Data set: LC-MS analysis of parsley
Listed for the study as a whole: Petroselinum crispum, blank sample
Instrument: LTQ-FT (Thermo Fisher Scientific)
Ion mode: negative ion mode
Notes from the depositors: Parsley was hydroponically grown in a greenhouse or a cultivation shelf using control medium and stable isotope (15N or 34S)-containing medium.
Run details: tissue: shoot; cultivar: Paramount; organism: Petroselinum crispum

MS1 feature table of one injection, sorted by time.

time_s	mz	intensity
2056	299.1139	2.9e4
2056	747.2344	2.9e4
2056	323.1715	2.3e4
2058	345.1193	7.4e4
2060	541.2502	4.7e4
2060	591.1931	2.1e4
2063	315.0724	6.5e4
2063	481.1354	2.0e4
2065	521.1877	5.8e4
2067	429.1799	8.9e4
2067	771.1981	5.4e4
2067	817.2037	4.3e4
2067	475.1856	3.9e4
2067	411.1695	3.5e4
2067	481.1930	2.7e4
2070	577.1777	5.3e4
2070	407.1561	3.7e4
2070	593.1514	2.7e4
2070	879.3526	2.4e4
2072	395.1926	2.3e4
2075	425.1667	5.6e4
2075	323.1351	2.2e4
2077	379.1612	7.9e4
2077	829.3345	6.2e4
2077	689.2695	2.5e4
2077	773.3087	1.7e4
2079	383.1021	4.9e4
2079	765.2460	3.6e4
2079	451.1825	2.6e4
2079	487.1461	2.4e4
2082	837.2671	3.9e4
2082	833.2754	3.3e4
2082	507.2089	3.2e4
2082	207.0336	2.5e4
2082	583.2614	2.0e4
2082	881.2931	2.0e4
2082	363.1664	1.9e4
2082	343.1039	1.8e4
2084	977.4073	4.2e4
2084	665.1759	4.0e4
2084	819.2029	1.8e4
2084	929.3876	1.7e4
2086	525.1833	3.6e4
2089	503.1412	9.4e4
2089	863.3773	2.2e4
2089	1223.3323	1.9e4
2089	479.2139	1.7e4
2091	611.1479	2.1e4
2091	491.1200	1.9e4
2091	495.2087	1.8e4
2091	973.3758	1.8e4
2093	443.1927	5.8e4
2093	925.3556	3.6e4
2093	781.2779	2.1e4
2093	927.3721	1.9e4
2096	859.3459	7.7e4
2096	865.2991	2.4e4
2096	581.6074	2.1e4
2098	833.2359	5.8e4
2098	889.3342	5.3e4
2098	985.3406	5.2e4
2098	526.2164	2.3e4
2098	627.2145	2.1e4
2098	941.3505	1.9e4
2098	415.1017	1.9e4
2100	519.1361	6.5e4
2100	623.1622	6.5e4
2100	641.1728	5.1e4
2100	1069.3049	4.8e4
2100	475.1462	4.6e4
2100	791.2987	2.3e4
2103	1087.3158	3.9e4
2103	891.2470	3.7e4
2103	929.2333	3.1e4
2103	803.2625	2.4e4
2103	625.1989	2.1e4
2103	787.2520	1.9e4
2103	526.1962	1.7e4
2103	581.5887	1.7e4
2105	1337.4225	6.2e4
2105	769.2779	2.5e4
2105	847.2522	1.9e4
2105	969.3457	1.7e4
2107	565.2508	5.9e4
2107	721.2566	4.5e4
2107	435.1877	3.9e4
2107	823.2877	2.8e4
2107	391.1978	2.4e4
2107	467.1600	2.2e4
2109	851.3558	6.1e4
2109	1131.3989	5.4e4
2109	949.3190	4.9e4
2109	451.2190	4.4e4
2109	927.3350	3.7e4
2109	795.3320	3.5e4
2109	1125.3518	3.2e4
2109	897.3132	3.0e4
2109	479.1776	1.7e4
2109	581.6004	1.7e4
2109	791.2624	1.7e4
2112	1247.3540	2.5e4
2112	849.3413	2.2e4
2112	395.1927	2.2e4
2112	482.1965	2.1e4
2112	625.1414	2.0e4
2112	650.0274	2.0e4
2112	613.9175	1.8e4
2114	731.2616	7.9e4
2114	847.2150	5.3e4
2114	863.2827	4.8e4
2114	685.2562	4.7e4
2114	783.3658	2.7e4
2114	461.1669	2.5e4
2114	803.3556	1.9e4
2116	741.3549	9.1e4
2116	817.3344	8.6e4
2116	801.2097	3.3e4
2116	867.3137	3.3e4
2116	761.3453	2.7e4
2116	677.2668	2.5e4
2116	871.3454	2.4e4
2116	829.3706	2.3e4
2116	849.3608	2.1e4
2116	939.3706	1.9e4
2116	725.3238	1.6e4
2119	503.1775	9.3e4
2119	663.2144	5.2e4
2119	735.2351	3.2e4
2119	679.2095	2.8e4
2119	899.3391	2.7e4
2119	697.2564	2.1e4
2119	286.0653	1.8e4
2121	417.1406	7.5e4
2121	449.2032	3.8e4
2121	345.1194	3.1e4
2121	493.2293	2.5e4
2121	391.1250	2.0e4
2121	779.2975	1.7e4
2123	577.2717	8.4e4
2123	329.0881	4.4e4
2123	505.1931	2.1e4
2123	703.2092	2.0e4
2128	295.1401	2.8e4
2128	527.2351	2.7e4
2130	725.2144	7.9e4
2133	581.2455	3.2e4
2133	585.1464	2.8e4
2133	509.1881	2.1e4
2133	609.2041	1.9e4
2135	647.2557	7.8e4
2135	1133.3045	3.5e4
2135	533.2455	2.1e4
2137	509.2244	5.0e4
2137	979.2934	3.7e4
2137	593.2090	2.7e4
2137	645.2405	2.5e4
2137	377.1456	2.0e4
2137	463.2188	1.7e4
2139	763.3024	3.4e4
2139	715.2457	2.7e4
2139	641.1731	2.3e4
2139	847.2877	2.0e4
2139	745.2193	2.0e4
2141	473.2063	8.8e4
2141	519.2119	6.1e4
2141	324.1383	3.9e4
2141	581.6089	1.9e4
2141	585.1828	1.8e4
2141	881.3289	1.7e4
2144	805.3133	4.4e4
2144	797.3482	4.0e4
2144	455.1959	3.0e4
2144	909.2307	2.4e4
2144	965.3140	1.9e4
2144	615.2509	1.8e4
2146	891.3166	6.5e4
2146	711.3446	6.5e4
2146	581.6011	2.5e4
2146	650.0252	2.2e4
2146	613.9116	1.8e4
2146	833.2714	1.8e4
2146	736.6928	1.8e4
2148	1253.3284	3.5e4
2148	759.1994	3.0e4
2148	526.2146	2.4e4
2148	480.4568	1.8e4
2148	873.1704	1.8e4
2148	1381.2671	1.6e4
2151	841.2981	2.5e4
2151	841.3339	2.0e4
2153	941.3138	4.9e4
2153	665.2301	3.4e4
2153	817.2404	2.6e4
2153	735.2714	2.5e4
2153	913.3196	2.3e4
2153	341.0882	2.0e4
2153	883.2140	1.9e4
2153	541.2143	1.8e4
2153	581.6317	1.8e4
2153	526.2375	1.7e4
2153	759.3301	1.6e4
2155	581.6175	2.1e4
2155	650.0384	1.8e4
2158	853.2982	4.9e4
2158	435.1876	2.8e4
2158	437.1668	1.7e4
2160	935.2302	6.3e4
2160	923.3034	4.2e4
2160	481.1932	3.5e4
2160	887.3398	1.9e4
2160	761.2153	1.8e4
2162	1027.2560	7.0e4
2162	979.2567	4.8e4
2162	957.3082	3.9e4
2165	539.1984	9.4e4
2165	1013.2771	6.9e4
2165	655.1518	3.0e4
2165	883.2505	2.3e4
2165	563.1620	2.0e4
2167	561.1463	9.3e4
2167	517.1202	5.6e4
2167	473.1304	3.1e4
2167	875.2456	2.3e4
2169	511.1462	3.2e4
2169	579.1936	2.4e4
2171	465.1408	2.2e4
2171	431.1562	1.9e4
2171	441.1255	1.8e4
2174	661.1982	2.1e4
2174	509.1882	2.0e4
2178	461.1667	7.8e4
2178	437.2032	3.7e4
2178	961.2608	2.8e4
2178	657.2975	2.1e4
2178	711.1412	2.0e4
2178	363.1663	2.0e4
2178	409.1719	1.9e4
2180	527.2351	2.3e4
2180	659.2405	1.9e4
2180	709.2922	1.8e4
2183	837.3026	6.0e4
2183	285.0619	6.0e4
2183	497.1878	2.1e4
2185	885.3601	4.9e4
2185	377.1456	2.2e4
2185	795.3288	2.0e4
2188	587.2561	5.5e4
2188	751.3604	3.4e4
2188	811.3238	3.0e4
2188	671.2770	2.6e4
2188	817.3345	1.9e4
2188	903.3713	1.8e4
2190	777.3393	3.7e4
2190	771.3287	3.4e4
2190	621.2978	2.9e4
2190	569.2091	2.8e4
2190	799.3243	2.2e4
2192	477.1981	4.9e4
2192	525.2194	4.5e4
2192	461.1093	3.0e4
2192	479.1199	2.1e4
2194	341.0880	2.3e4
2197	529.2507	4.4e4
2197	901.3553	2.7e4
2197	393.1769	2.4e4
2197	483.2452	2.0e4
2197	475.1461	2.0e4
2197	595.1883	1.7e4
2199	561.2192	2.7e4
2201	509.2245	6.4e4
2201	487.1462	5.6e4
2205	685.1623	5.4e4
2205	655.1516	4.6e4
2205	1219.3013	2.8e4
2205	1067.2898	2.6e4
2205	365.1821	1.9e4
2205	835.3266	1.9e4
2205	1115.3462	1.8e4
2205	1249.3118	1.7e4
2207	847.2882	6.7e4
2207	630.1705	4.7e4
2207	163.0399	3.8e4
2207	673.2717	2.7e4
2207	917.3304	2.7e4
2207	609.1324	2.5e4
2207	803.2984	2.5e4
2207	809.3450	1.8e4
2207	772.1958	1.7e4
2207	1117.3630	1.6e4
2210	1261.3497	7.3e4
2210	935.7482	4.3e4
2210	813.2461	3.5e4
2210	526.2280	3.1e4
2210	650.0430	2.8e4
2210	967.4038	2.5e4
2210	613.9301	2.4e4
2210	849.3054	2.2e4
2210	736.7141	2.1e4
2210	943.4029	2.0e4
2212	793.2209	5.6e4
2212	956.2705	4.2e4
2212	1111.3882	3.7e4
2212	761.2883	3.5e4
2212	1291.3597	2.5e4
2212	785.2644	2.1e4
2212	1119.3199	1.8e4
2214	759.2730	5.2e4
2214	791.2989	3.3e4
2214	1109.3363	3.3e4
2214	517.2330	3.2e4
2214	377.1458	2.0e4
2214	605.2178	1.9e4
2214	703.2460	1.8e4
2214	442.0141	1.7e4
2216	815.2050	4.6e4
2216	831.2931	4.3e4
2216	1141.3085	3.6e4
2216	1015.2495	3.3e4
2216	805.3147	3.1e4
2216	763.3037	2.4e4
2216	443.1566	2.1e4
2216	526.1917	2.0e4
2216	677.2303	1.9e4
2216	581.5779	1.9e4
2216	325.0975	1.9e4
2216	552.5075	1.7e4
2218	757.2567	7.5e4
2218	889.3356	7.0e4
2218	563.2352	6.7e4
2218	163.0399	6.5e4
2218	526.2094	3.8e4
2218	650.0200	3.5e4
2218	372.1023	3.3e4
2218	1466.4462	3.1e4
2218	613.9089	2.9e4
2218	552.5192	2.6e4
2218	1381.2486	2.5e4
2218	1095.3574	2.5e4
2218	685.1987	2.2e4
2218	1105.0115	2.0e4
2218	407.1023	1.8e4
2218	1031.3617	1.7e4
2221	651.1770	9.2e4
2221	1303.8980	7.4e4
2221	977.2556	6.1e4
2221	163.0405	4.8e4
2221	1140.3458	4.6e4
2221	581.5987	4.1e4
2221	651.2132	4.0e4
2221	651.1682	3.4e4
2221	667.2095	3.0e4
2221	480.4533	2.9e4
2221	325.0878	2.8e4
2221	736.6865	2.8e4
2221	130.2414	2.7e4
2221	533.1156	2.6e4
2221	690.6453	2.5e4
2221	673.1755	2.4e4
2221	1135.4105	2.3e4
2221	814.2428	2.0e4
2221	442.0189	2.0e4
2221	651.2205	1.7e4
2221	850.0182	1.7e4
2223	647.2197	9.4e4
2223	789.3197	6.9e4
2223	689.1493	5.3e4
2223	997.3566	3.2e4
2223	507.1727	2.7e4
2223	769.2193	2.5e4
2223	690.6318	2.2e4
2223	736.6723	2.1e4
2223	707.2671	2.0e4
2223	789.2857	1.7e4
2223	731.2406	1.7e4
2225	775.2670	4.5e4
2225	581.5881	2.9e4
2225	650.0078	2.8e4
2225	526.2012	2.5e4
2225	613.8976	2.4e4
2225	689.2668	2.3e4
2225	480.4454	1.9e4
2225	552.5110	1.7e4
2225	1039.4043	1.6e4
2228	991.4036	7.4e4
2228	713.3031	5.7e4
2228	731.3136	5.6e4
2228	671.2562	5.2e4
2228	808.2260	4.0e4
2228	713.2305	2.5e4
2228	971.2755	2.2e4
2228	773.2518	2.0e4
2228	449.1671	1.8e4
2228	505.1572	1.8e4
2230	771.2725	4.7e4
2230	665.2663	3.9e4
2230	645.1754	3.8e4
2230	711.3085	3.6e4
2230	433.2085	3.6e4
2230	843.2569	1.9e4
2230	1097.2995	1.9e4
